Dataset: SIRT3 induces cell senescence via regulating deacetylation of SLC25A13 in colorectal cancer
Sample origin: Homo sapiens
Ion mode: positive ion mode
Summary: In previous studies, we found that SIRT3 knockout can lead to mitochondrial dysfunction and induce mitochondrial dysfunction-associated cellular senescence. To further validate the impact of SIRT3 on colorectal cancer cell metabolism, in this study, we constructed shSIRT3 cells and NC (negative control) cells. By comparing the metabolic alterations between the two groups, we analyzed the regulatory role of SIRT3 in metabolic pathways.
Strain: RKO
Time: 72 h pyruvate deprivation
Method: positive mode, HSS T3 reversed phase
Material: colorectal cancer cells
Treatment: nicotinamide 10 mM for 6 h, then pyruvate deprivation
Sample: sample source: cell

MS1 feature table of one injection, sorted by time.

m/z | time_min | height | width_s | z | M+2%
90.507 | 12.17 | 2.9e6 | 7 | - | -
343.284 | 12.17 | 2.9e6 | 14 | - | -
357.299 | 12.17 | 2.7e6 | 12 | - | -
716.518 | 12.17 | 2.5e6 | 21 | 1 | -
742.570 | 12.17 | 2.5e6 | 24 | 1 | -
748.522 | 12.17 | 2.3e6 | 22 | - | -
342.276 | 12.17 | 2.1e6 | 17 | 2 | -
184.985 | 12.17 | 2.0e6 | 18 | - | -
88.509 | 12.17 | 1.9e6 | 12 | - | -
329.268 | 12.17 | 1.9e6 | 14 | 2 | -
81.392 | 12.17 | 1.8e6 | 46 | - | -
153.993 | 12.17 | 1.7e6 | 16 | - | -
90.008 | 12.17 | 1.7e6 | 7 | - | -
704.520 | 12.17 | 1.7e6 | 45 | - | -
693.558 | 12.17 | 1.7e6 | 40 | 1 | -
811.599 | 12.17 | 1.6e6 | 50 | 1 | -
221.011 | 12.17 | 1.5e6 | 10 | - | -
180.989 | 12.17 | 1.5e6 | 17 | - | -
351.281 | 12.17 | 1.4e6 | 16 | - | -
700.524 | 12.17 | 1.3e6 | 21 | 1 | -
209.012 | 12.17 | 1.3e6 | 14 | - | -
257.772 | 12.17 | 1.1e6 | 8 | - | -
770.560 | 12.17 | 9.3e5 | 21 | - | -
132.035 | 12.17 | 9.2e5 | 10 | - | -
738.502 | 12.17 | 9.1e5 | 8 | - | -
408.756 | 12.17 | 9.0e5 | 12 | - | -
812.540 | 12.17 | 8.8e5 | 15 | 1 | -
773.523 | 12.17 | 8.4e5 | 9 | 2 | -
773.620 | 12.17 | 8.2e5 | 20 | - | -
81.504 | 12.17 | 8.1e5 | 42 | - | -
338.274 | 12.17 | 7.9e5 | 22 | - | -
386.730 | 12.17 | 7.9e5 | 8 | - | -
350.303 | 12.17 | 7.1e5 | 5 | - | -
111.968 | 12.17 | 6.9e5 | 10 | - | -
798.533 | 12.17 | 6.9e5 | 9 | - | -
89.008 | 12.17 | 6.7e5 | 16 | - | -
366.807 | 12.17 | 6.6e5 | 5 | - | -
122.964 | 12.17 | 5.9e5 | 9 | - | -
131.974 | 12.17 | 5.6e5 | 16 | - | -
84.394 | 12.17 | 5.4e5 | 42 | - | -
757.617 | 12.17 | 5.3e5 | 9 | - | -
155.986 | 12.17 | 5.1e5 | 10 | - | -
137.987 | 12.17 | 4.3e5 | 10 | - | -
837.611 | 12.17 | 4.1e5 | 8 | - | -
856.577 | 12.17 | 4.1e5 | 8 | - | -
81.618 | 12.17 | 3.9e5 | 6 | - | -
87.510 | 12.17 | 3.9e5 | 9 | - | -
112.967 | 12.17 | 3.6e5 | 9 | - | -
794.600 | 12.19 | 4.3e6 | 49 | - | -
152.994 | 12.19 | 3.9e6 | 16 | - | -
110.520 | 12.19 | 3.8e6 | 16 | - | -
132.531 | 12.19 | 3.6e6 | 13 | - | -
731.602 | 12.19 | 3.0e6 | 17 | 1 | -
181.014 | 12.19 | 3.0e6 | 15 | - | -
834.596 | 12.19 | 2.9e6 | 41 | 1 | -
224.010 | 12.19 | 2.6e6 | 12 | - | -
113.016 | 12.19 | 2.2e6 | 13 | - | -
84.284 | 12.19 | 2.1e6 | 42 | - | -
255.230 | 12.19 | 2.0e6 | 7 | - | -
141.958 | 12.19 | 1.9e6 | 16 | - | -
84.508 | 12.19 | 1.9e6 | 18 | - | -
333.277 | 12.19 | 1.8e6 | 7 | - | -
586.332 | 12.19 | 1.8e6 | 5 | - | -
792.548 | 12.19 | 1.7e6 | 22 | 1 | -
203.021 | 12.19 | 1.6e6 | 14 | - | -
241.226 | 12.19 | 1.5e6 | 3 | - | -
81.505 | 12.19 | 1.4e6 | 42 | - | -
419.753 | 12.19 | 1.4e6 | 12 | - | -
313.272 | 12.19 | 1.4e6 | 5 | - | -
121.023 | 12.19 | 1.3e6 | 10 | - | -
153.010 | 12.19 | 1.2e6 | 12 | - | -
84.283 | 12.19 | 1.2e6 | 42 | - | -
99.512 | 12.19 | 1.2e6 | 12 | - | -
91.505 | 12.19 | 1.1e6 | 13 | - | -
99.012 | 12.19 | 1.1e6 | 10 | - | -
478.327 | 12.19 | 1.0e6 | 16 | - | -
740.517 | 12.19 | 1.0e6 | 21 | - | -
743.537 | 12.19 | 1.0e6 | 13 | - | -
107.517 | 12.19 | 1.0e6 | 16 | - | -
796.612 | 12.19 | 9.6e5 | 21 | 1 | -
171.992 | 12.19 | 9.5e5 | 16 | - | -
84.396 | 12.19 | 9.3e5 | 42 | - | -
770.595 | 12.19 | 8.3e5 | 31 | - | -
84.620 | 12.19 | 8.1e5 | 23 | - | -
181.987 | 12.19 | 7.7e5 | 15 | - | -
774.535 | 12.19 | 6.9e5 | 8 | - | -
678.502 | 12.19 | 6.8e5 | 18 | - | -
112.518 | 12.19 | 6.4e5 | 14 | - | -
403.234 | 12.19 | 5.9e5 | 6 | - | -
805.551 | 12.19 | 5.0e5 | 22 | - | -
84.618 | 12.19 | 4.6e5 | 23 | - | -
785.524 | 12.19 | 4.4e5 | 9 | - | -
136.999 | 12.19 | 4.3e5 | 8 | - | -
720.549 | 12.20 | 4.2e6 | 22 | 1 | -
730.534 | 12.20 | 4.2e6 | 20 | 1 | -
110.518 | 12.20 | 4.1e6 | 11 | - | -
141.983 | 12.20 | 3.6e6 | 12 | - | -
424.280 | 12.20 | 3.3e6 | 5 | 1 | -
97.514 | 12.20 | 3.1e6 | 13 | - | -
766.532 | 12.20 | 2.8e6 | 22 | - | -
99.014 | 12.20 | 2.7e6 | 13 | - | -
744.585 | 12.20 | 2.6e6 | 41 | 1 | -
766.569 | 12.20 | 2.5e6 | 31 | - | -
702.559 | 12.20 | 1.8e6 | 18 | - | -
722.506 | 12.20 | 1.6e6 | 17 | 1 | -
94.045 | 12.20 | 1.5e6 | 13 | - | -
179.985 | 12.20 | 1.5e6 | 10 | - | -
77.999 | 12.20 | 1.4e6 | 12 | - | -
158.985 | 12.20 | 1.2e6 | 11 | - | -
425.372 | 12.20 | 9.1e5 | 3 | - | -
131.035 | 12.20 | 9.1e5 | 14 | - | -
226.011 | 12.20 | 7.7e5 | 17 | - | -
129.535 | 12.20 | 7.3e5 | 14 | - | -
133.529 | 12.20 | 7.3e5 | 12 | - | -
729.586 | 12.20 | 6.7e5 | 14 | - | -
119.025 | 12.20 | 6.6e5 | 11 | - | -
170.984 | 12.20 | 6.5e5 | 15 | - | -
87.399 | 12.20 | 6.1e5 | 29 | - | -
401.746 | 12.20 | 5.9e5 | 13 | - | -
128.950 | 12.20 | 4.9e5 | 7 | - | -
414.428 | 12.20 | 4.5e5 | 9 | - | -
82.951 | 12.20 | 3.4e5 | 9 | - | -
692.555 | 12.22 | 3.6e6 | 39 | - | -
120.025 | 12.22 | 3.1e6 | 13 | - | -
88.076 | 12.22 | 2.4e6 | 69 | - | -
690.539 | 12.22 | 1.9e6 | 31 | 1 | -
110.016 | 12.22 | 1.4e6 | 4 | - | -
776.550 | 12.22 | 1.3e6 | 26 | 1 | -
674.508 | 12.22 | 1.3e6 | 19 | 1 | -
736.572 | 12.22 | 1.2e6 | 22 | - | -
352.290 | 12.22 | 1.0e6 | 14 | - | -
612.347 | 12.22 | 9.6e5 | 4 | - | -
459.353 | 12.22 | 9.3e5 | 3 | - | -
84.507 | 12.22 | 8.7e5 | 18 | - | -
161.132 | 12.22 | 8.6e5 | 18 | - | -
351.783 | 12.22 | 8.5e5 | 10 | - | -
705.522 | 12.22 | 8.4e5 | 21 | - | -
357.801 | 12.22 | 7.8e5 | 16 | - | -
778.532 | 12.22 | 7.3e5 | 31 | 1 | -
758.057 | 12.22 | 5.5e5 | 9 | - | -
496.418 | 12.22 | 4.9e5 | 13 | - | -
87.175 | 12.22 | 4.6e5 | 18 | - | -
792.585 | 12.23 | 3.7e6 | 49 | 1 | -
810.595 | 12.23 | 3.4e6 | 24 | - | -
769.588 | 12.23 | 2.6e6 | 24 | - | -
279.230 | 12.23 | 2.3e6 | 3 | - | -
242.153 | 12.23 | 1.6e6 | 4 | - | -
98.014 | 12.23 | 1.5e6 | 16 | - | -
90.007 | 12.23 | 8.1e5 | 6 | - | -
512.501 | 12.23 | 8.1e5 | 3 | - | -
452.392 | 12.23 | 6.8e5 | 8 | - | -
413.322 | 12.23 | 4.6e5 | 7 | - | -
174.127 | 12.25 | 2.6e6 | 3 | - | -
719.537 | 12.25 | 2.4e6 | 22 | - | -
795.604 | 12.25 | 2.0e6 | 38 | - | -
462.295 | 12.25 | 1.7e6 | 6 | - | -
764.517 | 12.25 | 8.4e5 | 27 | - | -
272.221 | 12.25 | 6.4e5 | 3 | - | -
408.366 | 12.25 | 6.1e5 | 8 | - | -
524.368 | 12.25 | 5.4e5 | 16 | - | -
194.021 | 12.25 | 4.9e5 | 14 | - | -
790.533 | 12.25 | 4.4e5 | 18 | - | -
396.345 | 12.25 | 4.3e5 | 4 | - | -
690.503 | 12.26 | 1.4e6 | 16 | 1 | -
763.591 | 12.26 | 1.3e6 | 25 | - | -
343.786 | 12.26 | 1.2e6 | 14 | - | -
303.230 | 12.26 | 1.2e6 | 9 | - | -
771.566 | 12.26 | 3.7e5 | 6 | - | -
175.122 | 12.28 | 4.1e6 | 82 | 1 | -
341.242 | 12.28 | 1.9e6 | 3 | - | -
352.319 | 12.28 | 1.7e6 | 9 | - | -
818.600 | 12.28 | 1.5e6 | 34 | - | -
767.536 | 12.28 | 1.4e6 | 26 | - | -
749.525 | 12.28 | 1.2e6 | 22 | - | -
267.170 | 12.28 | 1.1e6 | 5 | - | -
353.297 | 12.28 | 9.4e5 | 14 | - | -
836.604 | 12.28 | 9.2e5 | 29 | - | -
78.503 | 12.28 | 3.7e5 | 11 | - | -
158.153 | 12.28 | 3.5e5 | 9 | - | -
244.189 | 12.29 | 4.4e6 | 5 | 1 | -
226.179 | 12.29 | 3.7e6 | 7 | 1 | -
244.226 | 12.29 | 2.4e6 | 4 | - | -
772.617 | 12.29 | 1.8e6 | 22 | - | -
570.353 | 12.29 | 1.4e6 | 8 | 1 | -
391.282 | 12.29 | 1.3e6 | 11 | 1 | -
192.083 | 12.29 | 1.1e6 | 4 | - | -
209.153 | 12.29 | 1.1e6 | 7 | - | -
366.305 | 12.29 | 9.6e5 | 16 | - | -
208.169 | 12.29 | 6.9e5 | 6 | - | -
163.147 | 12.29 | 6.1e5 | 3 | - | -
816.642 | 12.29 | 5.8e5 | 14 | - | -
276.267 | 12.29 | 5.2e5 | 7 | - | -
282.278 | 12.29 | 5.1e5 | 33 | - | -
779.537 | 12.29 | 4.1e5 | 3 | - | -
798.595 | 12.29 | 3.8e5 | 12 | - | -
442.352 | 12.29 | 3.6e5 | 3 | - | -
121.101 | 12.29 | 3.6e5 | 7 | - | -
125.090 | 12.30 | 3.7e6 | 29 | - | -
385.268 | 12.30 | 2.5e6 | 3 | - | -
271.225 | 12.30 | 1.4e6 | 6 | - | -
